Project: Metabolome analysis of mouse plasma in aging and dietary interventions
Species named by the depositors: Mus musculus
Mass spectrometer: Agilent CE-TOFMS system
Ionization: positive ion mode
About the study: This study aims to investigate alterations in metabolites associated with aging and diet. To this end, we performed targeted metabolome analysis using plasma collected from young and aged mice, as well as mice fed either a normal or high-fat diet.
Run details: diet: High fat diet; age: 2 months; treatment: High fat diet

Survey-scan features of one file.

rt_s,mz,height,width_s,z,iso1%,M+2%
2174,165.059,3.8e3,8,-,-,-
2174,67.304,2.7e3,4,-,-,-
2175,67.375,2.5e3,7,-,-,-
2176,83.149,2.9e3,5,-,-,-
2177,65.996,8.9e3,10,-,-,-
2177,66.889,3.4e3,10,-,-,-
2178,65.827,1.2e4,7,-,-,-
2178,66.917,3.2e3,4,-,-,-
2178,67.238,2.9e3,5,-,-,-
2180,107.073,3.5e3,11,-,-,-
2180,135.027,2.8e3,4,-,-,-
2180,457.353,3.0e3,57,-,-,-
2180,182.038,2.6e3,6,-,-,-
2182,68.023,4.0e3,4,-,-,-
2182,66.808,3.9e3,6,-,-,-
2183,182.033,3.0e3,67,-,-,-
2184,66.024,8.8e3,5,-,-,-
2184,67.332,2.5e3,9,-,-,-
2186,97.212,3.4e3,5,-,-,-
2186,83.149,3.0e3,6,-,-,-
2186,135.002,5.1e3,10,-,-,-
2186,267.229,2.7e3,31,-,-,-
2187,67.181,4.1e3,10,-,-,-
2187,84.962,2.8e3,12,-,-,-
2188,68.016,4.1e3,9,-,-,-
2188,66.672,4.7e3,6,-,-,-
2188,117.010,2.7e3,5,-,-,-
2188,64.984,2.6e3,5,-,-,-
2190,107.069,4.0e3,6,-,-,-
2190,66.832,3.5e3,5,-,-,-
2190,182.033,3.1e3,41,-,-,-
2190,97.203,2.6e3,4,-,-,-
2190,165.063,4.0e3,9,-,-,-
2190,66.738,3.9e3,5,-,-,-
2192,66.502,5.2e3,5,-,-,-
2193,134.997,7.4e3,9,-,-,-
2193,66.644,4.3e3,10,-,-,-
2194,66.794,3.7e3,7,-,-,-
2194,87.080,2.5e3,8,-,-,-
2194,74.136,2.6e3,7,-,-,-
2195,151.089,4.3e3,71,-,-,-
2195,67.026,3.3e3,3,-,-,-
2196,425.213,6.6e3,23,-,-,-
2196,66.230,8.3e3,11,-,-,-
2197,116.986,5.2e3,14,-,-,-
2197,117.009,3.1e3,14,-,-,-
2198,135.002,4.7e3,5,-,-,-
2198,66.559,4.6e3,3,-,-,-
2198,68.020,4.0e3,19,-,-,-
2198,457.353,2.9e3,16,-,-,-
2199,67.204,3.0e3,6,-,-,-
2202,66.380,6.2e3,7,-,-,-
2202,107.073,3.9e3,32,-,-,-
2202,64.952,2.5e3,7,-,-,-
2204,66.211,9.8e3,7,-,-,-
2206,162.995,3.4e3,13,-,-,-
2208,66.841,3.5e3,7,-,-,-
2209,97.171,5.9e3,125,-,-,-
2209,151.089,3.7e3,3,-,-,-
2212,66.029,8.5e3,11,-,-,-
2212,66.681,4.2e3,5,-,-,-
2212,162.991,5.1e3,35,-,-,-
2212,151.095,3.6e3,4,-,-,-
2212,66.921,3.4e3,7,-,-,-
2213,67.294,2.6e3,10,-,-,-
2214,68.076,2.6e3,4,-,-,-
2214,84.961,3.6e3,41,-,-,-
2215,135.002,6.5e3,9,-,-,-
2215,116.996,6.1e3,5,-,-,-
2216,97.203,3.4e3,5,-,-,-
2216,297.239,2.7e3,21,-,-,-
2216,66.484,5.3e3,9,-,-,-
2216,68.023,3.8e3,11,-,-,-
2217,66.385,6.0e3,5,-,-,-
2217,67.166,3.4e3,5,-,-,-
2218,66.206,9.3e3,4,-,-,-
2218,151.089,3.5e3,5,-,-,-
2218,385.291,2.7e3,7,-,-,-
2218,64.017,4.7e3,184,-,-,-
2220,66.465,5.6e3,7,-,-,-
2220,64.980,2.6e3,4,-,-,-
2221,134.997,4.4e3,11,-,-,-
2222,425.220,7.1e3,46,-,-,-
2222,68.020,4.1e3,13,-,-,-
2222,66.898,3.4e3,4,-,-,-
2224,66.681,4.2e3,9,-,-,-
2225,425.212,6.7e3,7,-,-,-
2225,151.089,4.4e3,11,-,-,-
2225,125.039,3.1e3,309,-,-,-
2226,165.059,3.0e3,4,-,-,-
2228,67.247,2.9e3,5,-,-,-
2228,385.291,2.7e3,23,-,-,-
2228,164.984,2.5e3,10,-,-,-
2229,116.986,4.8e3,15,-,-,-
2229,165.063,3.9e3,11,-,-,-
2230,182.038,3.0e3,10,-,-,-
2230,297.245,2.5e3,13,-,-,-
2230,162.996,3.7e3,8,-,-,-
2233,66.024,8.9e3,4,-,-,-
2234,66.898,3.4e3,8,-,-,-
2234,457.353,2.9e3,100,-,-,-
2234,297.239,2.8e3,5,1,21,-
2236,66.230,8.0e3,5,-,-,-
2236,68.067,2.7e3,7,-,-,-
2236,66.766,3.8e3,5,-,-,-
2237,107.069,3.4e3,4,-,-,-
2238,68.020,3.9e3,3,-,-,-
2239,66.691,4.2e3,4,-,-,-
2240,67.229,3.0e3,7,-,-,-
2240,182.033,3.1e3,15,-,-,-
2240,67.276,2.7e3,7,-,-,-
2240,135.022,2.6e3,6,-,-,-
2241,67.025,3.2e3,4,-,-,-
2242,66.333,6.3e3,5,-,-,-
2242,68.015,3.6e3,3,-,-,-
2242,116.996,5.6e3,11,-,-,-
2244,66.752,4.0e3,7,-,-,-
2244,107.072,3.5e3,7,-,-,-
2246,67.266,2.6e3,7,-,-,-
2248,165.059,4.2e3,19,-,-,-
2248,66.997,3.1e3,6,-,-,-
2248,117.010,2.9e3,7,-,-,-
2248,182.038,2.7e3,3,-,-,-
2249,65.940,9.9e3,9,-,-,-
2250,68.018,3.9e3,7,-,-,-
2252,66.408,6.1e3,4,-,-,-
2252,87.077,2.5e3,4,-,-,-
2252,67.025,3.2e3,9,-,-,-
2253,66.230,8.0e3,5,-,-,-
2253,425.213,6.6e3,30,-,-,-
2253,66.917,3.5e3,7,-,-,-
2253,66.879,3.5e3,6,-,-,-
2254,385.291,2.6e3,4,-,-,-
2254,66.253,7.7e3,6,-,-,-
2254,134.997,6.0e3,11,-,-,-
2254,162.991,4.2e3,19,-,-,-
2254,67.002,3.1e3,5,-,-,-
2255,135.002,6.1e3,19,-,-,-
2255,165.063,4.5e3,18,-,-,-
2255,64.019,3.2e3,6,-,-,-
2258,67.351,2.9e3,11,-,-,-
2260,66.615,4.4e3,5,-,-,-
2262,66.024,8.8e3,11,-,-,-
2262,107.072,3.8e3,28,-,-,-
2262,83.149,3.0e3,72,-,-,-
2262,116.986,4.1e3,9,-,-,-
2262,311.261,4.1e3,3,-,-,-
2262,165.059,3.2e3,5,-,-,-
2262,197.224,2.6e3,6,-,-,-
2264,66.418,5.8e3,5,-,-,-
2264,67.247,2.7e3,7,-,-,-
2265,66.206,9.3e3,5,-,-,-
2266,68.067,2.6e3,7,-,-,-
2267,107.069,4.0e3,9,-,-,-
2268,151.089,3.9e3,32,-,-,-
2270,267.228,2.6e3,9,-,-,-
2272,66.465,5.4e3,6,-,-,-
2272,116.997,5.1e3,3,-,-,-
2272,297.245,2.5e3,17,-,-,-
2273,66.955,3.1e3,4,-,-,-
2274,165.063,3.4e3,5,-,-,-
2274,116.986,5.1e3,9,-,-,-
2274,135.002,5.0e3,6,-,-,-
2274,151.095,3.7e3,7,-,-,-
2276,66.606,4.4e3,4,-,-,-
2276,425.220,6.7e3,6,-,-,-
2276,297.239,3.6e3,18,-,-,-
2277,165.059,3.8e3,6,-,-,-
2278,67.276,2.8e3,7,-,-,-
2278,68.018,3.5e3,5,-,-,-
2279,151.089,4.0e3,9,-,-,-
2279,421.354,2.5e3,313,-,-,-
2280,51.106,2.7e3,101,-,-,-
2280,83.149,3.0e3,17,-,-,-
2281,66.024,9.1e3,17,-,-,-
2282,107.073,3.5e3,9,-,-,-
2282,67.025,3.2e3,9,-,-,-
2282,67.285,2.7e3,3,-,-,-
2283,67.214,2.9e3,9,-,-,-
2284,116.996,5.2e3,7,-,-,-
2284,165.063,4.1e3,12,-,-,-
2286,425.213,6.9e3,31,-,-,-
2286,107.069,4.1e3,10,-,-,-
2286,68.017,3.8e3,6,-,-,-
2286,74.136,2.5e3,8,-,-,-
2287,84.962,3.0e3,47,-,-,-
2288,162.991,5.2e3,37,1,21,48
2288,87.081,2.6e3,8,-,-,-
2289,66.823,3.8e3,6,-,-,-
2289,66.794,3.6e3,6,-,-,-
2290,66.399,5.9e3,7,-,-,-
2290,87.042,3.2e3,121,-,-,-
2290,117.010,2.6e3,4,-,-,-
2291,65.921,9.6e3,4,-,-,-
2291,116.986,4.4e3,4,-,-,-
2293,66.427,5.9e3,5,-,-,-
2293,67.446,2.5e3,5,-,-,-
2294,66.029,9.1e3,9,-,-,-
2294,67.021,3.2e3,11,-,-,-
2294,97.212,2.7e3,11,-,-,-
2295,116.997,5.2e3,4,-,-,-
2295,182.033,3.3e3,63,-,-,-
2302,385.291,2.7e3,36,-,-,-
2303,66.662,4.4e3,6,-,-,-
2304,67.342,2.6e3,7,-,-,-
2304,67.162,3.5e3,10,-,-,-
2305,151.089,4.3e3,59,-,-,-
2306,66.983,3.0e3,7,-,-,-
2308,65.944,9.9e3,6,-,-,-
2308,66.230,8.4e3,13,-,-,-
2308,66.804,3.7e3,7,-,-,-
2308,51.106,2.6e3,25,-,-,-
2309,425.213,6.4e3,14,-,-,-
2309,66.549,4.8e3,6,-,-,-
2310,165.063,3.8e3,4,-,-,-
2310,66.865,3.5e3,5,-,-,-
2312,66.277,7.7e3,5,-,-,-
2312,66.253,7.7e3,5,-,-,-
2312,135.002,5.3e3,7,-,-,-
2312,116.986,5.3e3,9,-,-,-
2313,66.789,3.9e3,7,-,-,-
2313,165.059,3.9e3,21,-,-,-
2313,64.980,2.7e3,7,-,-,-
2314,75.079,6.5e3,159,-,-,-
2314,64.021,3.3e3,5,-,-,-
2315,297.245,2.7e3,7,-,-,-
2316,68.999,4.8e3,25,-,-,-
2317,65.958,9.4e3,7,-,-,-
2317,66.029,8.6e3,4,-,-,-
2317,66.230,8.6e3,9,-,-,-
2318,66.483,5.4e3,5,-,-,-
2318,67.337,2.7e3,7,-,-,-
2318,425.220,6.5e3,6,-,-,-
2318,107.069,3.7e3,5,-,-,-
2318,377.330,3.5e3,152,-,-,-
2319,457.353,2.8e3,14,-,-,-
2320,83.149,3.2e3,23,-,-,-
2321,425.213,6.3e3,22,-,-,-
2322,162.996,4.0e3,12,-,-,-
2322,135.023,3.0e3,10,-,-,-
2324,385.291,2.6e3,28,-,-,-
2324,107.073,3.7e3,22,-,-,-
2325,66.945,3.2e3,6,-,-,-
2325,97.216,2.6e3,6,-,-,-
2326,65.925,9.5e3,8,-,-,-
2326,66.917,3.2e3,7,-,-,-
2326,67.026,3.0e3,8,-,-,-
2327,66.794,3.7e3,6,-,-,-
2328,66.936,3.1e3,3,-,-,-
2330,66.955,3.1e3,5,-,-,-
2330,182.089,2.9e3,21,-,-,-
2330,68.076,2.5e3,5,-,-,-
2332,66.634,4.6e3,5,-,-,-
2332,66.738,3.9e3,6,-,-,-
2332,62.046,7.9e3,12,-,-,-
2332,195.134,5.2e3,22,-,-,-
2332,160.110,2.6e3,20,-,-,-
2333,93.074,1.2e4,15,-,-,-
2334,369.302,4.8e3,120,-,-,-
2334,67.275,2.6e3,6,-,-,-
2334,134.996,4.3e3,7,-,-,-
2335,83.149,3.2e3,18,-,-,-
2336,107.069,3.4e3,9,-,-,-
2336,66.024,8.4e3,13,-,-,-
2338,68.022,3.6e3,5,-,-,-
2338,297.239,3.1e3,34,1,21,-
2338,116.996,4.6e3,11,-,-,-
2338,385.291,2.7e3,15,-,-,-
2339,135.002,5.3e3,8,-,-,-
2339,165.058,3.4e3,5,-,-,-
2339,68.076,2.6e3,7,-,-,-
2340,195.025,2.6e3,15,-,-,-
2340,162.996,3.9e3,17,-,-,-
2341,66.333,6.3e3,4,-,-,-
2342,65.996,8.8e3,4,-,-,-
2342,87.081,2.9e3,68,-,-,-
2343,66.592,4.8e3,5,-,-,-
2343,64.017,4.0e3,46,-,-,-
2344,67.238,2.8e3,10,-,-,-
2344,66.507,5.1e3,7,-,-,-
2344,68.071,2.6e3,12,-,-,-
2346,182.033,2.8e3,15,-,-,-
2346,66.620,4.6e3,9,-,-,-
2346,107.069,3.6e3,9,-,-,-
2348,134.997,5.7e3,16,-,-,-
2348,182.038,3.1e3,5,-,-,-
2352,64.981,2.5e3,8,-,-,-
2353,66.230,8.7e3,26,-,-,-
2353,66.024,8.7e3,5,-,-,-
2353,425.220,6.8e3,22,-,-,-
2354,68.998,5.5e3,101,-,-,-
2354,151.089,4.4e3,78,-,-,-
2354,68.021,4.0e3,17,-,-,-
2356,66.917,3.3e3,5,-,-,-
2358,152.130,3.2e3,316,-,-,-
2358,67.209,3.1e3,5,-,-,-
2358,67.238,3.0e3,7,-,-,-
2360,97.171,8.7e3,171,-,-,-
2360,87.042,3.5e3,121,-,-,-
2361,83.149,3.0e3,41,-,-,-
2363,133.035,9.0e3,1392,-,-,-
2364,135.002,7.1e3,15,-,-,-
2364,219.055,6.4e3,93,-,-,-
2364,162.991,5.2e3,33,-,-,-
2364,84.962,3.2e3,43,-,-,-
2364,153.030,6.8e3,119,-,-,-
2365,116.996,6.4e3,7,-,-,-
2365,67.025,3.1e3,5,-,-,-
2366,107.069,3.8e3,9,-,-,-
2366,67.200,3.1e3,5,-,-,-
2367,66.024,9.0e3,9,-,-,-
2367,377.330,3.2e3,12,-,-,-
2368,68.018,3.9e3,11,-,-,-
2371,116.986,4.4e3,5,-,-,-
2371,66.997,3.2e3,13,-,-,-
2371,117.010,2.8e3,5,-,-,-
2372,68.021,4.3e3,5,-,-,-
2373,66.662,4.3e3,5,-,-,-
2374,65.846,1.1e4,5,-,-,-
2374,66.253,7.6e3,7,-,-,-
2374,66.775,3.8e3,5,-,-,-
2374,66.029,8.6e3,7,-,-,-
2374,165.059,3.8e3,11,-,-,-
2374,297.239,2.7e3,31,-,-,-
2374,67.342,2.6e3,5,-,-,-
2376,116.997,5.0e3,7,-,-,-
2376,66.691,4.1e3,5,-,-,-
2377,66.024,8.8e3,7,-,-,-
2378,66.446,5.5e3,5,-,-,-
2378,66.634,4.4e3,7,-,-,-
2380,67.162,3.5e3,6,-,-,-
2380,51.106,2.6e3,139,-,-,-
2381,377.330,3.1e3,19,-,-,-
2382,66.992,3.1e3,5,-,-,-
2384,162.991,3.9e3,15,-,-,-
2384,457.353,3.0e3,76,-,-,-
2385,87.080,2.7e3,23,-,-,-
2386,165.063,4.0e3,8,-,-,-
2386,67.021,3.2e3,8,-,-,-
2386,385.291,2.7e3,41,-,-,-
2388,67.219,2.8e3,9,-,-,-
2388,66.889,3.4e3,8,-,-,-
2389,107.073,3.7e3,49,-,-,-
2389,84.077,2.6e3,123,-,-,-
2390,97.216,2.7e3,5,-,-,-
2391,66.404,5.9e3,5,-,-,-
2391,66.488,5.1e3,6,-,-,-
2393,66.432,5.8e3,4,-,-,-
2393,67.370,2.5e3,11,-,-,-
2394,134.997,5.2e3,29,-,-,-
2394,165.059,3.5e3,6,-,-,-
2394,135.027,2.6e3,17,-,-,-
2394,64.017,3.8e3,28,-,-,-
2395,64.980,2.7e3,7,-,-,-
2395,67.347,2.5e3,6,-,-,-
2398,66.874,3.5e3,3,-,-,-
2398,425.219,6.0e3,5,-,-,-
2400,162.991,4.4e3,7,-,-,-
2403,135.002,4.9e3,4,-,-,-
2404,425.213,6.9e3,37,-,-,-
2405,162.995,3.7e3,5,-,-,-
2407,134.997,4.8e3,6,-,-,-
2408,66.573,4.9e3,7,-,-,-
2408,258.110,4.5e3,17,-,-,-
2409,66.333,6.7e3,5,-,-,-
2409,425.220,6.3e3,12,-,-,-
2409,66.540,4.9e3,3,-,-,-
2409,107.073,4.1e3,19,-,-,-
2410,267.228,2.6e3,5,-,-,-
2412,135.002,5.1e3,3,-,-,-
2416,66.328,6.6e3,5,-,-,-
2417,66.418,5.9e3,6,-,-,-
2417,66.663,4.3e3,7,-,-,-
2417,64.020,3.6e3,5,-,-,-
2418,66.969,3.2e3,7,-,-,-
2420,134.997,5.9e3,14,-,-,-
2420,162.991,4.4e3,13,-,-,-
2420,135.023,2.6e3,10,-,-,-
2420,64.016,4.1e3,17,-,-,-
2420,84.961,2.7e3,32,-,-,-
2422,66.521,5.0e3,7,-,-,-
2423,165.059,3.3e3,6,1,19,-
2424,182.033,2.8e3,19,-,-,-
2424,97.212,2.6e3,6,-,-,-
2424,65.897,1.0e4,7,-,-,-
2424,67.313,2.7e3,12,-,-,-
2425,116.986,5.4e3,8,-,-,-
2425,135.002,4.7e3,9,-,-,-
2425,162.996,4.0e3,5,-,-,-
2425,297.245,2.6e3,4,-,-,-
2426,68.023,4.1e3,19,-,-,-
2426,68.017,3.8e3,21,-,-,-
2426,457.346,2.7e3,6,-,-,-
2430,66.029,8.6e3,5,-,-,-
2430,64.020,3.0e3,13,-,-,-
2430,67.323,2.6e3,7,-,-,-
2430,163.017,4.1e3,6,-,-,-
2430,107.073,3.5e3,9,-,-,-
2431,67.021,3.2e3,13,-,-,-
2431,87.084,2.6e3,5,-,-,-
